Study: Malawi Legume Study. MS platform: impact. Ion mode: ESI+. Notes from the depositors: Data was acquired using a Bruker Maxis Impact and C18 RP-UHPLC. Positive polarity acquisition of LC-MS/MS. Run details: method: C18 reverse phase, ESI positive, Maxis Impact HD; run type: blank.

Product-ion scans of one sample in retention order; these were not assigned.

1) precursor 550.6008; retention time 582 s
```
* 90.9790 0.175
* 101.0717 0.071
* 155.0692 0.080
* 155.1396 0.114
* 158.9669 0.227
* 162.9950 0.077
* 184.8887 0.080
* 216.9214 0.270
* 218.8559 0.074
* 218.9894 0.083
* 226.9474 0.144
* 239.1459 0.126
* 298.3494 1.000
* 299.3593 0.291
* 340.0321 0.074
* 370.8654 0.080
* 378.3391 0.083
* 380.9594 0.110
* 417.1205 0.074
* 436.2688 0.080
* 459.2825 0.107
* 479.2066 0.104
* 509.3137 0.117
* 547.3599 0.117
* 547.4286 0.141
* 548.2396 0.123
* 548.6166 0.114
* 548.6826 0.098
```

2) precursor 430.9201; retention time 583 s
```
* 80.9478 0.072
* 90.9740 0.274
* 146.9078 0.075
* 155.9483 0.055
* 158.9636 0.184
* 163.0010 0.065
* 184.8846 0.060
* 190.0177 0.070
* 190.9726 0.042
* 191.0197 0.062
* 226.9065 0.057
* 226.9532 1.000
* 234.9799 0.080
* 267.9595 0.062
* 291.0928 0.062
* 294.9398 0.085
* 343.2069 0.050
* 345.2322 0.065
* 345.9606 0.095
* 363.8769 0.052
* 364.1404 0.055
* 365.0746 0.070
* 375.3144 0.047
* 390.8745 0.072
* 428.3063 0.082
* 429.2026 0.052
* 429.2838 0.189
* 429.3169 0.159
```

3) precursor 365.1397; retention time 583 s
```
* 81.0588 0.097
* 82.9437 0.076
* 90.9771 0.955
* 128.9523 0.080
* 152.9644 0.076
* 158.9650 0.574
* 226.9277 0.066
* 226.9538 1.000
* 243.0962 0.086
* 247.1443 0.069
* 296.8706 0.066
* 296.9995 0.118
* 309.0829 0.055
* 320.8568 0.069
* 326.9484 0.069
* 363.1478 0.069
* 365.1347 0.806
```

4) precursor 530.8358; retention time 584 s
```
* 90.9820 0.205
* 139.0247 0.062
* 147.0038 0.071
* 158.9647 0.293
* 162.9951 0.052
* 170.0271 0.062
* 199.0564 0.055
* 210.9253 0.055
* 210.9384 0.062
* 217.9290 0.062
* 226.9504 1.000
* 235.9622 0.052
* 256.9638 0.079
* 267.1298 0.057
* 274.9718 0.062
* 278.9877 0.060
* 287.9731 0.057
* 316.9693 0.055
* 325.1250 0.057
* 325.1751 0.052
* 326.9845 0.055
* 339.1862 0.055
* 343.1558 0.062
* 352.9998 0.055
* 360.8973 0.069
* 366.9954 0.074
* 393.0504 0.055
* 443.9880 0.067
```

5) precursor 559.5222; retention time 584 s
```
* 90.9787 0.238
* 125.0251 0.098
* 140.0398 0.078
* 158.9669 0.260
* 162.9798 0.117
* 179.0961 0.088
* 190.0195 0.104
* 226.9548 0.234
* 242.8420 0.124
* 254.0547 0.088
* 256.9614 0.072
* 259.9319 0.078
* 263.2324 0.075
* 264.9230 0.081
* 284.9171 0.202
* 345.8896 0.075
* 352.8118 0.078
* 374.0671 0.072
* 405.8964 0.075
* 455.0494 0.072
* 457.3085 0.085
* 469.2731 0.075
* 491.9541 0.088
* 492.0269 0.081
* 536.3698 0.081
* 557.2926 0.091
* 557.5313 0.075
* 559.5172 1.000
```

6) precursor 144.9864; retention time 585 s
```
* 121.9667 1.000
* 123.9650 0.050
* 131.9618 0.125
```

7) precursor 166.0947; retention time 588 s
```
* 83.0583 0.017
* 84.0474 0.019
* 102.0924 0.020
* 107.0630 0.045
* 108.0757 0.015
* 123.0827 0.015
* 124.0862 0.237
* 125.0741 0.013
* 126.0858 0.012
* 139.0840 0.021
* 148.0873 0.066
* 149.0889 0.018
* 150.0659 0.021
* 166.0975 1.000
```

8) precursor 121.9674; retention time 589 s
```
* 82.0643 0.045
* 95.0617 0.034
* 121.9667 1.000
```

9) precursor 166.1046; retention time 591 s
```
* 81.0428 0.034
* 84.0447 0.106
* 123.0941 0.059
* 124.0873 1.000
* 125.0526 0.049
* 125.0806 0.157
* 126.0904 0.049
* 137.0860 0.042
* 148.0866 0.233
```

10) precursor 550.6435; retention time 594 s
```
* 80.9491 0.150
* 162.9312 0.074
* 177.0356 0.103
* 184.8727 0.106
* 195.9678 0.097
* 216.9232 0.135
* 217.9222 0.071
* 226.9479 0.162
* 242.2894 0.074
* 283.9564 0.076
* 298.3445 1.000
* 299.3501 0.162
* 299.9431 0.088
* 301.1823 0.068
* 310.0538 0.068
* 326.2384 0.091
* 337.9884 0.079
* 362.0326 0.071
* 362.8466 0.094
* 364.9700 0.088
* 379.9958 0.085
* 380.8982 0.071
* 384.7021 0.082
* 482.9747 0.094
* 486.9786 0.085
* 507.2295 0.082
* 524.4178 0.085
* 547.3812 0.118
```

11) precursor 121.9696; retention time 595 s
```
* 82.0661 0.956
* 95.0623 1.000
* 103.9537 0.739
```

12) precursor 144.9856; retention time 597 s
```
* 121.9663 1.000
* 123.9661 0.031
* 131.9624 0.137
```

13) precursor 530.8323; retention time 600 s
```
* 82.9475 0.029
* 90.9772 0.227
* 152.0011 0.028
* 158.9642 0.232
* 191.0132 0.038
* 192.9756 0.032
* 195.9717 0.031
* 198.0300 0.035
* 200.9521 0.029
* 210.0697 0.028
* 217.0369 0.048
* 218.9153 0.034
* 226.9225 0.056
* 226.9518 1.000
* 227.9570 0.115
* 256.9574 0.036
* 263.9212 0.029
* 274.9221 0.032
* 309.9364 0.028
* 311.2049 0.028
* 331.9552 0.044
* 362.9341 0.145
* 393.2249 0.035
* 416.8619 0.038
* 436.9339 0.056
* 527.3906 0.032
* 527.5190 0.039
* 529.3273 0.031
```

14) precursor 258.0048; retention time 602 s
```
* 90.9767 1.000
* 104.0098 0.051
* 105.0051 0.057
* 108.9840 0.045
* 120.9891 0.096
* 129.9877 0.060
* 130.0675 0.068
* 157.0755 0.040
* 190.0217 0.128
* 191.0203 0.115
* 213.0065 0.036
* 230.1145 0.051
* 240.2632 0.043
```

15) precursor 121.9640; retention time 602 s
```
* 121.9433 0.113
* 121.9656 1.000
* 122.0626 0.122
* 122.0992 0.223
```

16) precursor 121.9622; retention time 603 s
```
* 121.0742 0.077
* 121.9652 1.000
* 122.0695 0.220
* 122.0959 0.141
```

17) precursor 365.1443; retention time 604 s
```
* 90.9765 0.550
* 148.9413 0.063
* 158.9642 1.000
* 179.1064 0.053
* 203.0668 0.051
* 221.1550 0.039
* 226.9510 0.601
* 249.1805 0.058
* 252.8723 0.128
* 253.9180 0.085
* 293.1734 0.046
* 295.1238 0.068
* 317.8665 0.039
* 319.0572 0.044
* 320.9482 0.051
```

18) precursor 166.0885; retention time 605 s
```
* 83.0592 0.028
* 84.0470 0.072
* 105.0047 0.034
* 119.9751 0.033
* 123.8860 0.062
* 124.0876 1.000
* 125.0719 0.081
* 138.1030 0.038
```

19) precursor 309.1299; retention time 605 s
```
* 107.9714 0.093
* 140.9041 0.086
* 140.9591 0.083
* 158.9635 0.290
* 160.8244 0.072
* 177.0660 0.055
* 184.8938 0.114
* 221.1084 0.093
* 231.1044 0.062
* 240.9656 0.138
* 241.0407 0.086
* 262.9900 0.090
* 309.1309 1.000
```

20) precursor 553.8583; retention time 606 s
```
* 95.0866 0.021
* 209.1103 0.021
* 226.9539 0.030
* 296.3302 0.030
* 298.3410 0.058
* 299.3548 0.037
* 388.9906 0.024
* 509.9717 0.024
* 531.8056 0.027
* 550.6293 1.000
* 550.8430 0.022
* 551.4480 0.034
* 551.5681 0.053
* 551.6331 0.790
* 552.0634 0.020
```

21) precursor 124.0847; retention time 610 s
```
* 83.0617 0.019
* 107.0613 0.019
* 124.0872 1.000
```

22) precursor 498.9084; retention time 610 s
```
* 90.9772 0.080
* 158.9645 0.125
* 159.9699 0.053
* 161.0172 0.051
* 163.0332 0.051
* 175.9524 0.043
* 184.8849 0.053
* 206.0817 0.049
* 226.9502 1.000
* 235.1212 0.049
* 242.8480 0.057
* 295.1485 0.057
* 296.1527 0.055
* 296.9734 0.047
* 337.1078 0.067
* 360.9609 0.051
* 362.8980 0.096
* 362.9298 0.212
* 365.0589 0.045
* 366.7702 0.045
* 383.1573 0.045
* 414.9804 0.047
* 430.9164 0.104
* 459.9645 0.045
* 496.4820 0.061
* 496.8207 0.055
* 497.1567 0.059
* 497.2252 0.073
```

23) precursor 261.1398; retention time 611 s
```
* 90.9763 1.000
* 126.0265 0.144
* 139.0868 0.079
* 158.9640 0.109
* 161.1010 0.178
* 171.0169 0.158
* 175.0020 0.129
* 175.1186 0.084
* 175.9469 0.109
* 191.9089 0.094
* 192.0221 0.089
* 192.0826 0.104
* 192.1096 0.109
* 201.1244 0.109
* 216.0023 0.094
* 232.8910 0.153
* 259.1128 0.084
```

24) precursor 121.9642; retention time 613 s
```
* 103.9567 0.199
* 121.9660 1.000
```

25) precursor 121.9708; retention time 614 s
```
* 121.0765 0.226
* 121.9490 0.146
* 121.9662 1.000
* 122.0976 0.168
```

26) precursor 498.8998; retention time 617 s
```
* 87.0454 0.056
* 90.9771 0.324
* 98.0746 0.058
* 158.9618 0.359
* 226.8579 0.061
* 226.9516 1.000
* 227.0551 0.084
* 227.9575 0.119
* 230.9860 0.063
* 234.9913 0.065
* 236.9915 0.058
* 254.1248 0.075
* 294.9401 0.105
* 295.8900 0.051
* 316.1926 0.058
* 346.2450 0.070
* 361.0834 0.054
* 362.9225 0.289
* 367.1771 0.075
* 373.2166 0.058
* 386.9843 0.065
* 414.9775 0.056
* 436.2810 0.065
* 443.3167 0.063
* 460.9859 0.065
* 496.3380 0.054
* 497.2335 0.061
* 497.2751 0.147
```

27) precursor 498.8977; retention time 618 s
```
* 87.0428 0.064
* 90.9759 0.090
* 155.0233 0.057
* 156.9850 0.055
* 158.9121 0.042
* 158.9655 0.224
* 161.0611 0.077
* 170.0350 0.045
* 192.0185 0.044
* 223.1350 0.042
* 226.9514 1.000
* 227.9543 0.092
* 230.9901 0.047
* 235.1366 0.080
* 243.9403 0.047
* 250.9623 0.049
* 294.9338 0.080
* 295.8976 0.045
* 299.1599 0.047
* 331.0100 0.045
* 362.0408 0.057
* 362.9293 0.208
* 383.2631 0.047
* 392.9529 0.044
* 403.1277 0.044
* 495.8226 0.065
* 496.3145 0.065
* 496.7530 0.047
```

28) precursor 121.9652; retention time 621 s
```
* 121.9670 1.000
* 122.0613 0.090
* 122.0980 0.447
```

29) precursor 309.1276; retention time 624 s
```
* 90.9777 1.000
* 101.0703 0.326
* 107.9651 0.265
* 132.9933 0.316
* 140.9723 0.479
* 151.9823 0.255
* 156.0935 0.316
* 158.9615 0.184
* 184.9799 0.367
* 196.9727 0.224
* 213.9821 0.163
* 223.1733 0.214
* 225.0557 0.357
* 262.9656 0.173
* 263.9622 0.194
```

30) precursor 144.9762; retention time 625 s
```
* 103.9551 0.031
* 121.9665 1.000
* 122.9675 0.022
* 123.9662 0.072
* 131.9611 0.109
```

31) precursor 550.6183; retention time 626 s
```
* 99.0782 0.083
* 107.9659 0.070
* 211.0356 0.070
* 216.9264 0.117
* 226.9526 0.137
* 227.9687 0.077
* 231.0171 0.110
* 234.0270 0.080
* 235.9673 0.097
* 243.9381 0.083
* 254.0375 0.073
* 277.9474 0.077
* 296.3284 0.243
* 298.3463 1.000
* 299.3523 0.160
* 319.0638 0.120
* 326.7458 0.117
* 337.1091 0.083
* 349.1416 0.067
* 352.1451 0.110
* 367.0022 0.067
* 385.1912 0.137
* 421.2178 0.067
* 435.0238 0.083
* 446.2888 0.077
* 482.9339 0.110
* 482.9981 0.120
* 548.6107 0.100
```

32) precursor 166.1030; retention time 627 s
```
* 107.0605 0.046
* 108.0004 0.037
* 123.0778 0.037
* 124.0876 1.000
* 125.0820 0.071
* 149.0631 0.042
* 150.1147 0.028
* 151.0115 0.025
```

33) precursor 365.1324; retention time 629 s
```
* 90.9778 0.986
* 129.9924 0.052
* 135.0777 0.060
* 136.0376 0.077
* 158.9627 0.762
* 159.9693 0.115
* 165.0131 0.032
* 185.0560 0.034
* 185.1861 0.042
* 193.0817 0.119
* 226.9489 0.964
* 227.1068 0.042
* 232.0533 0.036
* 235.1034 0.048
* 237.0982 0.046
* 296.0773 0.054
* 296.9892 0.050
* 299.9973 0.036
* 304.8351 0.052
* 304.9877 0.040
* 317.1314 0.054
* 321.1408 0.048
* 322.9628 0.063
* 323.0761 0.040
* 363.1589 0.048
* 363.2023 0.056
* 363.2523 0.040
* 365.1364 1.000
```

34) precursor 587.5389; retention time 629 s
```
* 120.9673 0.441
* 124.0894 0.424
* 148.0014 0.678
* 158.9606 0.695
* 193.0535 0.458
* 197.2465 0.407
* 216.9249 0.695
* 226.9485 0.932
* 230.9850 0.475
* 235.0587 0.712
* 235.9680 1.000
* 264.1841 0.559
* 281.2946 0.525
* 315.9612 0.441
* 316.1918 0.458
* 341.2061 0.593
* 348.9860 0.424
* 352.8912 0.576
* 354.9752 0.576
* 440.9199 0.458
* 494.9044 0.881
* 518.9807 0.441
* 519.9882 0.458
* 529.4914 0.542
* 541.1268 0.542
* 584.3917 0.424
* 585.4709 0.424
* 585.5357 0.458
```
